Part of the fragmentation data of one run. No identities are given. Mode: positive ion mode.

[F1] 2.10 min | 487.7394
335.1057	8
289.1390	15
217.0634	14
176.0703	15
162.0757	16
160.0424	100
144.0651	8
114.0369	18

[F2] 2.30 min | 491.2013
491.2015	28
482.1960	5
411.6833	6
335.1059	7
307.1495	14
289.1396	19
271.1285	11
220.0429	7
217.0638	13
187.1077	4
176.0705	18
162.0755	19
160.0423	100
144.0650	8
114.0367	17

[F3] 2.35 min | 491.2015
491.2024	28
482.1958	5
411.6848	6
335.1066	6
307.1503	15
289.1393	18
271.1287	12
220.0423	6
217.0642	15
187.1076	5
176.0706	19
162.0756	15
160.0424	100
144.0655	8
114.0369	15

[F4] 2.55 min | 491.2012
491.2022	28
482.1963	4
411.6836	6
335.1058	6
289.1392	16
271.1294	9
220.0419	7
217.0643	14
176.0699	18
162.0759	15
160.0423	100
144.0653	7
114.0370	14

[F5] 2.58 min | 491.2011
491.2012	32
482.1955	5
411.6838	6
335.1060	7
307.1500	15
289.1391	18
271.1285	10
220.0417	7
217.0639	13
193.0983	4
176.0703	18
162.0757	16
160.0424	100
144.0656	8
114.0368	13

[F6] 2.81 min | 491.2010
491.2013	32
482.1948	6
411.6833	7
335.1046	7
307.1494	15
289.1387	18
217.0642	13
176.0700	21
162.0756	21
160.0422	100
144.0653	9
114.0368	18

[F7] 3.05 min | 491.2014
491.2013	28
482.1945	6
411.6843	6
335.1063	6
307.1504	15
289.1397	19
271.1291	10
217.0643	12
193.0963	4
176.0703	20
162.0759	19
160.0424	100
144.0654	8
114.0371	16

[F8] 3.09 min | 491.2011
491.2003	30
482.1983	5
411.6837	6
335.1061	6
307.1496	12
289.1395	18
220.0421	6
217.0642	14
176.0704	17
162.0764	14
160.0423	100
144.0656	6
114.0371	15

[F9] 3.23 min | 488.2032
482.1944	6
307.1519	11
176.0711	18
162.0756	14
160.0426	100
114.0376	14

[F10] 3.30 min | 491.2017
491.2004	30
482.1980	5
411.6836	7
335.1052	6
307.1502	13
289.1389	16
217.0640	16
176.0700	20
162.0755	19
160.0423	100
144.0648	8
114.0369	17

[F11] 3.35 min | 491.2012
491.2024	33
482.1948	5
411.6851	6
335.1059	7
289.1400	20
220.0417	8
217.0635	17
193.0966	4
176.0707	21
162.0755	18
160.0426	100
144.0657	8
114.0370	19

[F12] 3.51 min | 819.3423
819.3425	100
335.1053	22
307.1520	7
289.1389	23
217.0642	10
193.0967	21
176.0704	49
163.1075	76
160.0427	44
144.0662	7
126.0539	4

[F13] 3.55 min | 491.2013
491.2007	29
482.1968	7
335.1051	6
289.1392	17
217.0634	16
176.0701	18
162.0758	17
160.0423	100
144.0646	8
114.0366	20

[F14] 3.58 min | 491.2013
491.2011	28
482.1942	5
411.6837	6
289.1397	18
217.0641	15
176.0704	21
162.0757	17
160.0424	100
144.0651	6
114.0371	18

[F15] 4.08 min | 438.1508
438.1513	14
213.1378	6
160.0949	10
159.0912	100
106.9981	25

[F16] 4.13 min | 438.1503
438.1512	19
213.1395	5
160.0950	12
159.0916	100
106.9983	20

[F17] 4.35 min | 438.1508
438.1499	18
213.1395	5
160.0953	10
159.0911	100
106.9980	18

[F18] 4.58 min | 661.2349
353.1165	31
309.1263	100
177.1022	8
174.0581	48
128.0526	14

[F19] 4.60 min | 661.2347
353.1165	31
309.1265	100
263.1215	7
177.1019	9
174.0579	46
160.0423	16
128.0526	11

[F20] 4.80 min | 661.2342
353.1163	25
309.1266	100
263.1212	9
177.1022	9
174.0583	48
160.0426	17
128.0529	12

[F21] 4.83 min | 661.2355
353.1170	34
309.1270	100
263.1215	7
177.1027	8
174.0584	44
160.0424	17
136.0758	5
128.0530	12

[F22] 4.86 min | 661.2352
353.1159	38
309.1265	100
263.1215	9
177.1017	9
174.0580	41
160.0424	19
128.0525	11

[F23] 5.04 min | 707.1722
354.1201	21
353.1168	100
335.1065	4
309.1266	47
263.1217	9
261.0219	5
217.0641	8
177.1023	9
174.0582	51
160.0424	58
136.0759	5
128.0526	15

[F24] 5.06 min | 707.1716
355.0628	24
353.1160	100
335.1056	5
309.1260	53
263.1208	9
261.0209	7
217.0638	10
177.1015	9
174.0580	50
160.0423	61
136.0749	6
128.0524	13

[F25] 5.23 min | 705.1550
355.0630	100
353.1170	35
351.1005	11
309.1273	20
261.0215	24
177.1025	4
174.0578	19
160.0425	26
128.0523	4

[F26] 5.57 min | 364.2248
217.0638	22
202.0325	9
160.0424	100
114.0370	25
70.0654	5

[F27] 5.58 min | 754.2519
658.2749	6
577.2233	29
355.0627	100
337.1393	7
335.1056	9
261.0222	9
217.0636	6
176.0704	11
162.0759	13
160.0421	43

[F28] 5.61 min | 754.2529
658.2744	4
577.2248	30
355.0632	100
337.1392	7
335.1060	10
261.0215	9
217.0646	6
193.0978	4
176.0708	11
162.0763	14
160.0426	43

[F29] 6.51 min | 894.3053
367.1326	100
353.1171	10
335.1068	23
309.1267	7
217.0639	13
208.0971	10
160.0425	67
90.0549	6

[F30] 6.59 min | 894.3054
367.1322	100
353.1164	11
335.1063	24
309.1272	7
220.0430	5
217.0643	12
208.0970	12
160.0424	66
90.0551	6

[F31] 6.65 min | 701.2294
369.1302	5
367.1321	100
335.1061	25
234.0587	5
220.0428	9
217.0640	24
208.0971	9
176.0710	5
160.0426	79
90.0548	9

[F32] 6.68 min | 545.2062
353.1169	100
177.1032	10
174.0586	46
160.0433	46
128.0526	19
114.0377	6
91.0543	5

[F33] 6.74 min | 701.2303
369.1319	5
368.1349	19
367.1318	100
335.1057	19
220.0425	8
217.0638	20
208.0965	8
161.0455	4
160.0424	61
90.0548	6

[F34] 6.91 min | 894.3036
528.1800	7
367.1319	100
353.1167	21
335.1060	23
309.1267	15
232.0637	4
217.0645	14
174.0586	5
160.0426	83
90.0546	5

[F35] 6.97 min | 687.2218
353.1159	27
335.1052	52
309.1262	7
217.0635	9
176.0702	61
174.0580	10
160.0421	100
114.0368	4

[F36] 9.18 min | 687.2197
687.2165	18
669.2046	100
505.1592	10
476.1315	44
358.0900	19
353.1168	42
312.0835	19
283.0587	10
263.1227	26
239.0864	12
217.0645	18
187.0875	14
174.0585	26
160.0428	41
145.0779	4
128.0527	27

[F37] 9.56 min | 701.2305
701.2293	100
494.1397	12
367.1335	28
321.1263	38
309.1270	15
289.1003	12
261.1055	9
217.0640	21
203.0839	45
186.0581	44
174.0582	18
171.0583	10
160.0427	56
128.0530	10
114.0370	28
69.0448	6

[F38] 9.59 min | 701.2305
701.2299	100
367.1321	36
335.1072	16
321.1264	40
309.1259	20
289.1014	15
261.1053	10
217.0646	31
203.0851	45
186.0591	41
174.0582	22
160.0422	70
128.0530	9
114.0371	30
69.0454	5

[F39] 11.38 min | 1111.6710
1111.6697	99
568.3397	65
550.3296	5
544.3399	71
526.3285	5
184.0731	100
104.1069	84

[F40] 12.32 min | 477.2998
184.0751	5
105.0701	100
89.0602	12

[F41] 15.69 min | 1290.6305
1290.6249	32
1273.5980	7
654.3311	25
637.3041	100

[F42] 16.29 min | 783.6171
474.3124	90
418.2505	53
362.1878	94
306.1251	10
184.0733	100

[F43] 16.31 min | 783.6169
474.3127	27
418.2503	16
362.1879	29
184.0732	100

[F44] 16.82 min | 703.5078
184.0736	100
133.0854	19
89.0604	24
85.1008	4

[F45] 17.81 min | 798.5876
413.2650	24
391.2834	51
279.1589	8
184.0730	11
167.0337	28
149.0229	100
113.1324	11
71.0852	4

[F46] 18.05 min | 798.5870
413.2657	26
391.2838	34
279.1598	8
184.0734	70
167.0341	24
149.0234	100
113.1326	12

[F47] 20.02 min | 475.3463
475.3454	75
321.1389	4
305.1419	10
283.0853	12
267.0897	18
249.0801	36
227.0230	10
211.0276	17
209.0120	20
207.0320	9
193.0172	100
182.9595	8
166.9649	15
150.9700	23
136.9540	18

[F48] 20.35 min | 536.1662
536.1661	14
519.1393	14
503.1082	23
415.0370	8
359.0297	4
344.9766	10
341.0181	7
326.9668	15
299.0621	56
281.0515	100
265.0204	6
239.0963	5
225.0437	7
223.0638	7
221.0850	13
207.0327	8
167.0557	5
149.0453	37
147.0659	53
73.0469	33

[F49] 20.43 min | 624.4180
622.0280	100
607.3894	37
540.0052	10
495.2659	27
439.2034	20
383.1402	8

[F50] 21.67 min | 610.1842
610.1846	69
577.1271	5
418.9966	6
415.0375	5
400.9860	19
371.1031	5
355.0704	100
344.9775	5
326.9668	10
299.0629	26
285.0104	36
281.0518	56
266.9999	63
239.0954	21
221.0849	69
207.0330	6
149.0452	30
147.0660	48
74.0477	5
73.0469	83

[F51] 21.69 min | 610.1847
610.1827	66
577.1251	5
418.9948	5
415.0364	5
400.9846	20
371.1024	5
355.0696	100
344.9771	5
326.9659	9
299.0617	27
285.0095	38
281.0510	52
266.9991	63
239.0947	22
221.0842	69
207.0323	6
149.0448	30
147.0657	48
73.0467	80

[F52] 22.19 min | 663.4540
663.4538	68
607.3916	15
551.3295	14
495.2666	100
439.2040	71
383.1411	22

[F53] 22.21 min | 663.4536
663.4542	64
607.3920	16
551.3290	14
495.2666	100
439.2039	70
383.1413	23

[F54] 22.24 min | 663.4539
663.4545	67
607.3917	15
551.3296	14
495.2668	100
439.2045	70
383.1415	22

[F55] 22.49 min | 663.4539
663.4526	84
607.3917	19
551.3293	14
495.2660	100
439.2033	72
383.1416	23
327.0784	5

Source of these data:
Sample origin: Mus musculus
MS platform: impact II
Preparation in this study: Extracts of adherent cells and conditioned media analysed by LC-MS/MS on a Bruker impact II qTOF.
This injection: treatment: exposed to B. thailandensis; material: conditioned medium; strain: RAW264.7; time: 3 h post exposure; dose: MOI 20
Study: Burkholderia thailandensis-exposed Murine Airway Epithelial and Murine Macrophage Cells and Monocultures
